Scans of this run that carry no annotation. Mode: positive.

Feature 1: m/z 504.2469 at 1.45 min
70.0710 ... 95
86.1030 ... 221
110.0766 ... 638
129.1076 ... 55
130.0559 ... 194
136.0811 ... 102
147.0818 ... 451
156.0806 ... 76
157.1375 ... 105
186.0933 ... 86
187.1133 ... 105
197.1325 ... 58
203.1103 ... 95
209.1074 ... 83
215.1409 ... 304
217.0859 ... 98
227.1174 ... 323
233.1334 ... 302
234.1344 ... 67
243.1385 ... 94
244.1335 ... 1000
245.0812 ... 92
245.1358 ... 177
261.1298 ... 100
283.0960 ... 58
391.2125 ... 205
407.2014 ... 56
419.2048 ... 72

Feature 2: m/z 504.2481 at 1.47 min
70.0716 ... 148
86.1029 ... 91
102.0604 ... 67
110.0768 ... 542
129.1050 ... 70
130.0543 ... 134
133.0653 ... 73
136.0810 ... 77
147.0813 ... 454
157.1375 ... 75
186.0918 ... 75
187.1112 ... 111
201.1286 ... 69
203.1086 ... 98
209.1076 ... 81
215.1441 ... 179
226.1249 ... 63
227.1152 ... 230
233.1325 ... 162
234.1371 ... 130
244.1333 ... 1000
245.0813 ... 70
245.1366 ... 136
261.1273 ... 81
391.2112 ... 160
407.1990 ... 73
419.2065 ... 89
437.2163 ... 71

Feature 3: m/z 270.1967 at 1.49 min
84.0852 ... 51
98.0654 ... 124
110.0752 ... 73
114.0988 ... 45
138.1343 ... 98
141.1067 ... 161
166.1282 ... 86
183.1535 ... 596
184.1542 ... 60
210.1634 ... 75
211.1484 ... 1000
212.1523 ... 75
270.1952 ... 155

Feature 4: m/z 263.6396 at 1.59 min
70.0722 ... 275
84.0500 ... 270
84.0885 ... 116
86.1025 ... 229
93.0507 ... 30
96.0489 ... 50
102.0602 ... 45
110.0770 ... 1000
111.0782 ... 62
120.0855 ... 43
129.1070 ... 76
130.0593 ... 41
130.0916 ... 99
142.0562 ... 49
143.1228 ... 52
147.1202 ... 71
156.0840 ... 54
157.1391 ... 91
158.1394 ... 30
166.0657 ... 42
209.1098 ... 34
223.1623 ... 60
227.1195 ... 110
244.1718 ... 122
245.1729 ... 50

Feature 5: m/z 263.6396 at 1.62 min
70.0720 ... 130
83.0668 ... 45
84.0505 ... 207
84.0874 ... 75
86.1023 ... 364
93.0508 ... 38
96.0493 ... 95
98.0666 ... 37
110.0764 ... 1000
111.0792 ... 82
120.0848 ... 32
129.1064 ... 66
130.0549 ... 36
130.0921 ... 81
147.1172 ... 86
156.0833 ... 54
157.1373 ... 55
209.1054 ... 47
223.1605 ... 57
227.1183 ... 166
244.1718 ... 200
245.1733 ... 35

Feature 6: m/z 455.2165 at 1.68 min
70.0713 ... 191
84.0504 ... 59
86.1021 ... 37
102.0585 ... 50
129.1087 ... 48
130.0553 ... 37
133.0655 ... 55
156.1097 ... 30
167.0867 ... 81
169.1382 ... 63
180.0776 ... 30
183.1167 ... 49
195.0814 ... 95
201.1283 ... 125
213.0940 ... 105
215.1431 ... 1000
216.1462 ... 151
230.1178 ... 308
241.0853 ... 66
311.0927 ... 30

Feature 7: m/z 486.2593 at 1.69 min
70.0725 ... 186
84.0512 ... 99
84.0877 ... 190
86.1030 ... 321
102.0619 ... 69
129.1070 ... 329
130.0915 ... 425
147.1179 ... 793
171.0823 ... 92
182.0542 ... 119
183.1165 ... 105
197.1336 ... 99
199.0757 ... 97
201.1247 ... 79
203.1091 ... 74
209.0604 ... 73
217.1380 ... 80
227.0740 ... 111
227.1156 ... 89
229.1608 ... 275
244.1349 ... 69
244.1713 ... 127
245.1215 ... 103
260.2020 ... 554
261.2031 ... 79
262.1455 ... 77
467.1881 ... 61
486.2588 ... 1000

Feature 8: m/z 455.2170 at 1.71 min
70.0728 ... 188
84.0506 ... 63
86.1032 ... 35
102.0604 ... 64
110.0775 ... 39
129.1061 ... 54
167.0868 ... 68
169.1387 ... 70
180.0837 ... 30
183.1176 ... 30
195.0816 ... 86
201.1278 ... 152
213.0912 ... 182
215.1435 ... 1000
216.1452 ... 129
229.1605 ... 41
230.1190 ... 295
231.1207 ... 31
241.0856 ... 79

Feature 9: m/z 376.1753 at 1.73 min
84.0506 ... 457
86.1022 ... 697
88.0454 ... 174
102.0605 ... 425
132.1072 ... 660
136.0449 ... 130
136.0813 ... 117
139.0556 ... 190
141.1075 ... 168
153.0717 ... 81
154.0554 ... 122
155.0867 ... 135
157.0668 ... 90
166.0894 ... 182
172.0655 ... 108
181.0658 ... 1000
182.0514 ... 99
183.1186 ... 92
187.1116 ... 161
199.0756 ... 555
201.1286 ... 568
212.0961 ... 173
217.0861 ... 466
227.0705 ... 131
229.1224 ... 73
245.0823 ... 108
247.1344 ... 322
294.1491 ... 71

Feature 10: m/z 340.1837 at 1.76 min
70.0725 ... 238
84.0487 ... 58
84.0867 ... 41
86.1024 ... 68
110.0765 ... 1000
129.1087 ... 50
130.0548 ... 136
141.0701 ... 45
146.0651 ... 41
147.0793 ... 119
147.1167 ... 39
155.0973 ... 456
176.0816 ... 38
186.0917 ... 77
221.1076 ... 57
227.1081 ... 97
244.1322 ... 108
248.1180 ... 50
249.1026 ... 171
250.1047 ... 54
260.1172 ... 64
266.0969 ... 51
266.1275 ... 294
288.1139 ... 215
305.1398 ... 262
306.1420 ... 38
323.1491 ... 403
324.1538 ... 57

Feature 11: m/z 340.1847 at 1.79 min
70.0723 ... 221
84.0507 ... 55
86.1052 ... 113
110.0769 ... 1000
111.0793 ... 57
120.0882 ... 62
129.0690 ... 64
130.0565 ... 110
147.0812 ... 178
155.0988 ... 456
168.0809 ... 65
178.0688 ... 61
186.0928 ... 51
221.1108 ... 69
227.1071 ... 87
235.1215 ... 55
244.1319 ... 177
244.1696 ... 71
248.1180 ... 63
249.1035 ... 214
266.1309 ... 427
287.1313 ... 78
288.1149 ... 215
289.1066 ... 55
305.1411 ... 229
306.1208 ... 82
323.1504 ... 392
324.1494 ... 63

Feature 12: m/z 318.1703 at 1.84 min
84.0514 ... 455
85.0576 ... 53
86.1028 ... 960
87.1053 ... 54
102.0607 ... 275
113.0763 ... 165
129.1072 ... 178
130.0543 ... 112
132.1074 ... 656
141.0714 ... 371
142.0759 ... 66
143.1239 ... 1000
147.1168 ... 86
159.0806 ... 95
169.0674 ... 207
171.1165 ... 79
187.0751 ... 82
189.1292 ... 264
197.1333 ... 77
201.1149 ... 59

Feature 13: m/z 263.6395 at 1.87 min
70.0719 ... 141
83.0666 ... 46
84.0511 ... 150
84.0854 ... 70
86.1034 ... 186
93.0506 ... 41
96.0510 ... 84
110.0771 ... 1000
111.0793 ... 62
129.1079 ... 51
130.0568 ... 43
130.0917 ... 67
130.1109 ... 35
131.0941 ... 31
142.0550 ... 72
143.1209 ... 40
147.1201 ... 31
156.0809 ... 38
157.1387 ... 42
178.1363 ... 30
209.1086 ... 32
223.1618 ... 54
227.1204 ... 119
244.1689 ... 80

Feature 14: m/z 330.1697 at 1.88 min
72.0876 ... 197
74.0666 ... 67
84.0511 ... 203
86.1027 ... 201
102.0592 ... 147
110.0769 ... 50
120.0694 ... 241
138.0955 ... 158
141.1098 ... 72
155.0876 ... 72
155.1237 ... 106
183.1178 ... 1000
184.1224 ... 144
197.1337 ... 64
300.1308 ... 63

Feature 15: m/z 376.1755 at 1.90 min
84.0503 ... 383
86.1023 ... 481
88.0455 ... 137
102.0600 ... 410
132.1075 ... 574
136.0441 ... 77
136.0814 ... 75
139.0554 ... 193
141.1063 ... 135
153.0705 ... 72
154.0552 ... 65
155.0865 ... 158
156.1065 ... 63
166.0917 ... 214
172.0651 ... 76
181.0654 ... 1000
182.0518 ... 87
182.0683 ... 102
183.1179 ... 82
187.1110 ... 122
199.0761 ... 622
201.1279 ... 572
202.1329 ... 68
212.0961 ... 167
217.0863 ... 431
227.0704 ... 187
245.0805 ... 85
247.1328 ... 332

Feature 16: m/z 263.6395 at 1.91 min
70.0724 ... 81
83.0667 ... 62
84.0502 ... 146
84.0869 ... 55
86.1019 ... 283
93.0494 ... 48
96.0503 ... 109
98.0666 ... 33
110.0767 ... 1000
111.0784 ... 51
129.1061 ... 60
130.0551 ... 69
130.0729 ... 38
130.0909 ... 34
142.0568 ... 113
143.1261 ... 63
147.1187 ... 45
157.1386 ... 71
166.0654 ... 64
170.0480 ... 31
181.1140 ... 36
209.1090 ... 35
223.1572 ... 37
227.1181 ... 156
234.1284 ... 34
244.1717 ... 117
251.1559 ... 51

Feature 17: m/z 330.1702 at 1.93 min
72.0877 ... 182
74.0668 ... 146
84.0502 ... 171
86.1023 ... 155
102.0615 ... 278
120.0716 ... 186
138.0966 ... 146
155.0879 ... 73
155.1234 ... 131
173.0975 ... 68
183.1167 ... 1000
184.1203 ... 158
187.1165 ... 48
215.1433 ... 54
217.1222 ... 53

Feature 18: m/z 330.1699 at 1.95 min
72.0886 ... 192
74.0666 ... 56
84.0508 ... 320
84.0863 ... 61
86.1034 ... 193
102.0609 ... 132
120.0720 ... 347
130.0558 ... 59
138.0986 ... 111
141.1053 ... 59
155.1213 ... 78
173.0963 ... 84
183.0892 ... 60
183.1179 ... 1000
184.1163 ... 87
300.0698 ... 49

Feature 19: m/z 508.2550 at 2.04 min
86.0997 ... 120
110.0774 ... 1000
111.0804 ... 96
120.0867 ... 158
133.0663 ... 72
147.0835 ... 211
166.0915 ... 79
171.0848 ... 70
188.0769 ... 202
209.1081 ... 171
221.1067 ... 124
223.1588 ... 75
227.0755 ... 92
227.1199 ... 771
228.1141 ... 88
235.1141 ... 156
241.0855 ... 72
244.1325 ... 95
245.1341 ... 67
249.1026 ... 330
254.1558 ... 95
281.1165 ... 90
296.1241 ... 70
362.1839 ... 70
391.2137 ... 391
419.2052 ... 272
420.2083 ... 70
508.2563 ... 915

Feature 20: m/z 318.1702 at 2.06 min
70.0712 ... 49
84.0507 ... 831
84.0867 ... 30
85.0352 ... 33
85.0549 ... 64
86.1021 ... 848
87.1073 ... 43
96.0496 ... 91
102.0611 ... 427
110.0752 ... 48
113.0761 ... 173
120.0867 ... 44
129.1093 ... 36
130.0574 ... 92
132.1074 ... 859
141.0716 ... 466
142.0934 ... 31
143.1234 ... 1000
144.1271 ... 102
159.0816 ... 136
169.0654 ... 184
171.1180 ... 33
187.0748 ... 37
189.1279 ... 342

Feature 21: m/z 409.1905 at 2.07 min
144.0860 ... 41
146.0655 ... 230
147.0698 ... 35
159.0963 ... 43
188.0749 ... 1000
189.0783 ... 128
205.1026 ... 193

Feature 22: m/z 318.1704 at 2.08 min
75.0629 ... 38
84.0506 ... 685
84.0877 ... 45
86.1027 ... 729
87.1049 ... 43
96.0500 ... 69
102.0607 ... 374
113.0763 ... 81
129.1078 ... 37
130.0556 ... 46
132.1075 ... 822
133.1124 ... 63
141.0715 ... 399
142.0524 ... 42
143.1233 ... 1000
144.1268 ... 32
158.0664 ... 46
159.0813 ... 109
169.0651 ... 212
171.1180 ... 45
187.0769 ... 56
189.1282 ... 382
254.1555 ... 37

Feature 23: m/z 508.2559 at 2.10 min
70.0716 ... 62
86.1025 ... 93
102.0618 ... 63
110.0769 ... 1000
111.0744 ... 69
120.0845 ... 61
147.0824 ... 136
156.0831 ... 75
166.0643 ... 70
169.1010 ... 73
183.1205 ... 71
188.0748 ... 109
207.1188 ... 60
209.1068 ... 101
211.1133 ... 75
221.1087 ... 146
227.1188 ... 687
228.1193 ... 74
235.1089 ... 85
244.1366 ... 128
249.1050 ... 188
250.1077 ... 81
281.1230 ... 67
391.2124 ... 416
392.2155 ... 128
419.2095 ... 166
437.2200 ... 90
508.2544 ... 576

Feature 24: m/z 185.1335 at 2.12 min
91.0599 ... 252
97.9751 ... 145
113.9675 ... 82
115.0597 ... 492
116.0643 ... 52
116.9766 ... 49
117.0628 ... 232
118.0702 ... 1000
132.0867 ... 54
142.0714 ... 327
143.0782 ... 654
144.0862 ... 204
146.0654 ... 381
155.0648 ... 106
170.0651 ... 86

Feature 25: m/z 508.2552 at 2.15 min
86.1024 ... 114
110.0770 ... 1000
111.0789 ... 58
120.0859 ... 123
130.0556 ... 73
156.0814 ... 64
157.1024 ... 51
167.0874 ... 57
181.1148 ... 73
183.1178 ... 86
209.1082 ... 164
215.1459 ... 63
217.0875 ... 69
221.1079 ... 128
223.1626 ... 65
227.1187 ... 688
228.1197 ... 97
244.1325 ... 71
249.1034 ... 266
250.1114 ... 78
251.1546 ... 56
281.1188 ... 53
362.1868 ... 70
391.2124 ... 355
392.2156 ... 95
419.2095 ... 235
481.1422 ... 61
508.2569 ... 476

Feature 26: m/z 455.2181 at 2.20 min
70.0715 ... 186
84.0509 ... 70
102.0611 ... 49
110.0779 ... 35
167.0857 ... 71
169.1372 ... 61
180.0816 ... 128
183.1184 ... 80
195.0824 ... 81
201.1291 ... 59
211.1115 ... 34
213.0924 ... 146
215.1438 ... 1000
216.1469 ... 143
229.1236 ... 34
230.1189 ... 150
241.0869 ... 59
244.1333 ... 49
292.1384 ... 39

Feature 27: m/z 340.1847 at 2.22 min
70.0721 ... 154
83.0669 ... 74
84.0499 ... 64
86.1031 ... 98
101.0773 ... 70
110.0771 ... 1000
111.0800 ... 109
130.0546 ... 173
141.0723 ... 50
147.0821 ... 180
147.1178 ... 65
155.0978 ... 542
186.0916 ... 89
221.1089 ... 103
227.1075 ... 102
244.1339 ... 124
244.1681 ... 89
248.1169 ... 87
249.1025 ... 234
260.1176 ... 72
266.1279 ... 506
267.1307 ... 76
287.1293 ... 98
288.1129 ... 308
305.1404 ... 312
306.1354 ... 81
323.1508 ... 461
324.1521 ... 72

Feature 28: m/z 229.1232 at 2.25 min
69.0778 ... 42
70.0734 ... 43
72.0874 ... 261
84.0511 ... 1000
84.0850 ... 34
85.0493 ... 39
86.1027 ... 86
113.0399 ... 39
113.1114 ... 88
116.0773 ... 94
118.0925 ... 124
138.0974 ... 104
141.1081 ... 199
155.1254 ... 58
183.1195 ... 202

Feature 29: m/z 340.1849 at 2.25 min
70.0715 ... 178
84.0507 ... 57
86.1036 ... 72
110.0770 ... 1000
130.0546 ... 146
138.0722 ... 47
147.0813 ... 172
147.1188 ... 50
155.0974 ... 445
156.1018 ... 43
158.0978 ... 40
176.0866 ... 43
186.0909 ... 74
221.1067 ... 142
227.1068 ... 124
244.1328 ... 86
244.1709 ... 76
248.1197 ... 86
249.1055 ... 217
260.1216 ... 78
266.1300 ... 433
267.1317 ... 39
287.1292 ... 86
288.1132 ... 236
305.1414 ... 270
306.1281 ... 76
323.1506 ... 401
324.1569 ... 59

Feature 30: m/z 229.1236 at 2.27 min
70.0729 ... 67
72.0877 ... 399
84.0512 ... 1000
84.0908 ... 42
85.0470 ... 35
86.1030 ... 98
110.0770 ... 36
113.1132 ... 150
116.0748 ... 46
118.0910 ... 54
138.0967 ... 102
141.1077 ... 196
155.1244 ... 52
183.1182 ... 185

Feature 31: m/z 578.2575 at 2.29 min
70.0720 ... 117
84.0877 ... 95
129.1079 ... 812
171.0822 ... 257
182.0503 ... 589
183.1545 ... 1000
184.1572 ... 143
185.0962 ... 93
203.1070 ... 92
211.1497 ... 385
215.1440 ... 479
219.1375 ... 87
229.1600 ... 288
240.1392 ... 147
244.1369 ... 73
246.0487 ... 159
263.0754 ... 523
268.1345 ... 73
316.1919 ... 623
317.1952 ... 127
332.1313 ... 74
350.1422 ... 90
351.1722 ... 89
376.1951 ... 93
428.2201 ... 90
445.2183 ... 111
465.2521 ... 88
473.2103 ... 85

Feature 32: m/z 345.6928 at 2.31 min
74.0665 ... 123
84.0506 ... 144
84.0875 ... 403
86.1028 ... 743
99.0979 ... 159
101.0763 ... 105
110.0778 ... 121
127.0932 ... 586
128.1125 ... 210
129.1081 ... 695
130.0924 ... 550
142.1285 ... 87
147.1184 ... 649
155.0873 ... 211
155.1241 ... 122
173.1340 ... 1000
174.1375 ... 96
183.1194 ... 141
185.0612 ... 173
187.1487 ... 92
197.0980 ... 318
201.1297 ... 124
209.0972 ... 135
226.1234 ... 129
244.1339 ... 120
245.1178 ... 93
262.1455 ... 684
263.1482 ... 88

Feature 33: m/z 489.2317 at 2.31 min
70.0719 ... 167
84.0500 ... 114
86.1029 ... 130
102.0605 ... 137
129.1079 ... 200
130.0923 ... 126
140.0762 ... 168
147.1192 ... 186
171.0821 ... 259
176.0426 ... 83
181.0673 ... 88
182.0502 ... 721
183.1548 ... 137
199.0768 ... 145
203.1087 ... 463
215.1442 ... 183
217.0876 ... 165
229.1603 ... 1000
230.1624 ... 96
231.1019 ... 126
244.1341 ... 187
244.1714 ... 143
245.0828 ... 254
262.1458 ... 121
263.0744 ... 95
341.2236 ... 105
372.1973 ... 84
373.1795 ... 171

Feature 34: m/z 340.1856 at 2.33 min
70.0724 ... 237
84.0516 ... 57
86.1034 ... 76
110.0774 ... 1000
111.0799 ... 61
130.0565 ... 187
138.0714 ... 45
147.0824 ... 192
155.0986 ... 549
156.1001 ... 45
158.0979 ... 41
176.0889 ... 50
186.0932 ... 80
221.1088 ... 75
227.1091 ... 105
244.1341 ... 112
244.1724 ... 99
248.1201 ... 81
249.1038 ... 236
260.1206 ... 71
266.1307 ... 517
267.1335 ... 52
287.1310 ... 92
288.1143 ... 234
305.1409 ... 332
306.1290 ... 68
323.1521 ... 417
324.1540 ... 59

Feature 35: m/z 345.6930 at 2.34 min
72.0880 ... 113
84.0501 ... 89
84.0881 ... 358
86.1031 ... 696
101.0761 ... 89
110.0766 ... 67
127.0927 ... 279
128.1133 ... 159
129.1081 ... 655
130.0919 ... 531
142.1286 ... 103
147.1188 ... 572
155.0877 ... 82
155.1245 ... 95
157.1042 ... 62
173.1344 ... 1000
174.1368 ... 106
183.1181 ... 86
185.0611 ... 178
187.1494 ... 90
197.0991 ... 174
201.1301 ... 112
203.0731 ... 110
209.0977 ... 66
226.1254 ... 101
244.1346 ... 107
245.1179 ... 106
262.1449 ... 712

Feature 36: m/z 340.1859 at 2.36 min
70.0726 ... 224
84.0514 ... 53
86.1034 ... 69
110.0776 ... 1000
111.0800 ... 62
130.0562 ... 163
138.0726 ... 41
147.0827 ... 162
155.0987 ... 490
158.0986 ... 35
176.0877 ... 45
186.0939 ... 65
221.1091 ... 75
227.1082 ... 94
244.1349 ... 106
244.1715 ... 57
248.1201 ... 91
249.1042 ... 217
260.1209 ... 76
266.1308 ... 443
267.1336 ... 48
287.1305 ... 88
288.1149 ... 264
289.1165 ... 38
305.1409 ... 285
306.1344 ... 59
323.1523 ... 351
324.1547 ... 39

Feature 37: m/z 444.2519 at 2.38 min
70.0724 ... 126
86.1033 ... 68
130.0560 ... 147
147.0826 ... 500
148.0854 ... 41
173.1346 ... 277
174.1375 ... 34
227.1087 ... 122
230.1197 ... 62
244.1352 ... 1000
245.1382 ... 138

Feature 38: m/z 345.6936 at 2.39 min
72.0881 ... 96
74.0677 ... 52
84.0877 ... 364
86.1034 ... 677
88.0461 ... 78
101.0773 ... 127
110.0773 ... 62
128.1133 ... 144
129.1087 ... 617
130.0925 ... 531
142.1292 ... 119
147.1188 ... 502
155.1242 ... 120
157.1030 ... 77
173.1347 ... 1000
174.1380 ... 88
183.1193 ... 82
185.0619 ... 161
187.1497 ... 101
201.1288 ... 140
203.0728 ... 72
209.0981 ... 102
215.1090 ... 54
226.1251 ... 117
244.1353 ... 137
245.1195 ... 88
262.1456 ... 708
263.1492 ... 65

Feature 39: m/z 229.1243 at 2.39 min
70.0730 ... 39
72.0884 ... 327
84.0511 ... 1000
85.0505 ... 40
86.1041 ... 52
113.1127 ... 53
116.0762 ... 77
118.0925 ... 116
138.0966 ... 149
141.1072 ... 74
155.1245 ... 58
183.1201 ... 260

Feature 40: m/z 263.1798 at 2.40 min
70.0726 ... 757
71.0758 ... 54
84.0505 ... 72
84.0877 ... 281
86.1033 ... 1000
87.1054 ... 62
98.0670 ... 123
110.0773 ... 81
120.0869 ... 68
126.0601 ... 33
129.1081 ... 344
130.0925 ... 428
131.0954 ... 37
147.1187 ... 591
157.1396 ... 614
167.0855 ... 37
195.0833 ... 38
209.1337 ... 53
226.1606 ... 141
227.1421 ... 36
244.1717 ... 874
245.1745 ... 94

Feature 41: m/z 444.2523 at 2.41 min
70.0726 ... 134
86.1034 ... 70
130.0563 ... 155
147.0827 ... 537
148.0856 ... 38
173.1348 ... 279
174.1378 ... 31
227.1088 ... 129
230.1200 ... 51
244.1355 ... 1000
245.1385 ... 137

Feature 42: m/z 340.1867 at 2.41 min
70.0727 ... 212
84.0513 ... 56
86.1035 ... 76
110.0777 ... 1000
111.0807 ... 62
130.0563 ... 169
147.0830 ... 174
155.0992 ... 559
156.1014 ... 43
158.0989 ... 37
176.0884 ... 40
186.0936 ... 78
221.1095 ... 70
227.1094 ... 114
244.1357 ... 119
248.1204 ... 90
249.1045 ... 253
253.1727 ... 37
260.1207 ... 80
266.1312 ... 503
267.1342 ... 59
287.1313 ... 84
288.1155 ... 284
289.1183 ... 44
305.1423 ... 309
306.1303 ... 60
323.1529 ... 365
324.1556 ... 51

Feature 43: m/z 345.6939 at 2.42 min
70.0729 ... 60
72.0880 ... 94
84.0876 ... 374
86.1033 ... 745
88.0461 ... 66
101.0770 ... 95
110.0781 ... 90
122.0781 ... 100
128.1131 ... 213
129.1086 ... 620
130.0925 ... 496
142.1293 ... 91
147.1190 ... 556
155.1239 ... 118
157.1031 ... 89
173.1349 ... 1000
174.1375 ... 120
183.1196 ... 71
185.0622 ... 144
187.1499 ... 86
201.1298 ... 127
203.0718 ... 90
209.0980 ... 80
226.1238 ... 109
244.1354 ... 129
245.1184 ... 71
262.1462 ... 732
263.1500 ... 98

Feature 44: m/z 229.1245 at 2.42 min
70.0732 ... 36
72.0882 ... 312
84.0514 ... 1000
86.1039 ... 64
110.0779 ... 38
116.0765 ... 101
118.0919 ... 80
138.0976 ... 140
141.1093 ... 36
155.1233 ... 37
183.1190 ... 244

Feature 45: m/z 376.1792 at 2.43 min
70.0732 ... 175
84.0511 ... 360
86.1033 ... 436
88.0455 ... 137
102.0614 ... 606
116.0770 ... 194
129.1085 ... 221
132.1083 ... 193
136.0455 ... 95
136.0822 ... 541
153.0725 ... 96
154.0561 ... 162
157.0675 ... 152
157.1401 ... 119
172.0665 ... 221
181.0673 ... 406
182.0514 ... 236
183.1180 ... 113
197.1348 ... 375
199.0782 ... 190
217.0877 ... 1000
229.1603 ... 101
233.1340 ... 187
243.1404 ... 158
244.1719 ... 139
245.0825 ... 179
312.1978 ... 189
341.2249 ... 125

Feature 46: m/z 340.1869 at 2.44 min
70.0725 ... 220
84.0516 ... 60
86.1032 ... 78
110.0779 ... 1000
111.0806 ... 64
130.0564 ... 159
138.0737 ... 39
147.0830 ... 182
155.0993 ... 551
156.1015 ... 44
158.0992 ... 43
176.0882 ... 40
186.0937 ... 80
221.1103 ... 88
227.1093 ... 106
244.1361 ... 115
248.1203 ... 89
249.1049 ... 258
260.1212 ... 81
266.1317 ... 489
267.1332 ... 59
287.1316 ... 86
288.1158 ... 292
289.1178 ... 42
305.1425 ... 301
306.1320 ... 61
323.1530 ... 385
324.1566 ... 50

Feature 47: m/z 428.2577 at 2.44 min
70.0726 ... 90
86.1033 ... 70
130.0562 ... 139
147.0830 ... 510
148.0858 ... 34
157.1402 ... 142
227.1092 ... 109
244.1357 ... 1000
245.1386 ... 140

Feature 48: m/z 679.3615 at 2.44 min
110.0777 ... 288
147.0831 ... 54
155.0993 ... 234
186.0934 ... 67
215.1458 ... 89
244.1358 ... 537
245.1383 ... 69
248.1212 ... 45
249.1048 ... 146
266.1313 ... 582
267.1337 ... 81
271.1838 ... 37
288.1156 ... 39
299.1778 ... 77
305.1420 ... 123
323.1532 ... 371
324.1557 ... 59
357.2197 ... 28
373.2055 ... 46
401.2024 ... 32
408.2428 ... 395
409.2454 ... 93
436.2379 ... 884
437.2407 ... 226
438.2439 ... 29
542.3021 ... 40
662.3401 ... 34
679.3621 ... 1000

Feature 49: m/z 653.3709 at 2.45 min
70.0728 ... 33
84.0876 ... 87
129.0737 ... 34
129.1087 ... 988
130.1111 ... 59
169.1401 ... 244
189.1296 ... 60
197.1356 ... 268
215.1454 ... 35
240.1046 ... 57
240.1405 ... 148
244.1359 ... 380
245.1380 ... 37
286.1833 ... 493
287.1857 ... 99
325.2302 ... 53
351.1738 ... 94
368.2011 ... 119
414.2798 ... 91
415.2805 ... 35
428.2597 ... 38
465.2535 ... 157
466.2565 ... 47
536.3278 ... 105
537.3320 ... 36
564.3229 ... 225
565.3259 ... 82
653.3713 ... 1000

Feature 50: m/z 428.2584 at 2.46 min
70.0728 ... 124
86.1036 ... 91
130.0566 ... 165
147.0833 ... 558
148.0859 ... 37
157.1405 ... 149
227.1095 ... 121
244.1362 ... 1000
245.1391 ... 139

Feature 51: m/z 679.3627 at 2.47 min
110.0780 ... 299
147.0833 ... 56
155.0995 ... 235
186.0940 ... 65
215.1452 ... 37
244.1361 ... 519
245.1391 ... 80
248.1213 ... 37
249.1053 ... 141
266.1319 ... 582
267.1339 ... 83
271.1836 ... 36
288.1162 ... 36
299.1787 ... 77
305.1429 ... 120
323.1535 ... 359
324.1565 ... 62
357.2211 ... 30
373.2066 ... 39
401.2013 ... 28
408.2434 ... 399
409.2458 ... 93
436.2387 ... 843
437.2410 ... 217
438.2419 ... 29
542.3032 ... 38
662.3397 ... 37
679.3631 ... 1000

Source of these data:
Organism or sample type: Staphylococcus aureus
Instrument: maXis
Preparation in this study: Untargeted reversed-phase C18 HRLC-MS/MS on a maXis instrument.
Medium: RPMI
Method: RP-C18 untargeted LC-MS/MS, maXis
Project: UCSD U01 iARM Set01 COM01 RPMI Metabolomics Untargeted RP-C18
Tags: UCSD U01
Accession: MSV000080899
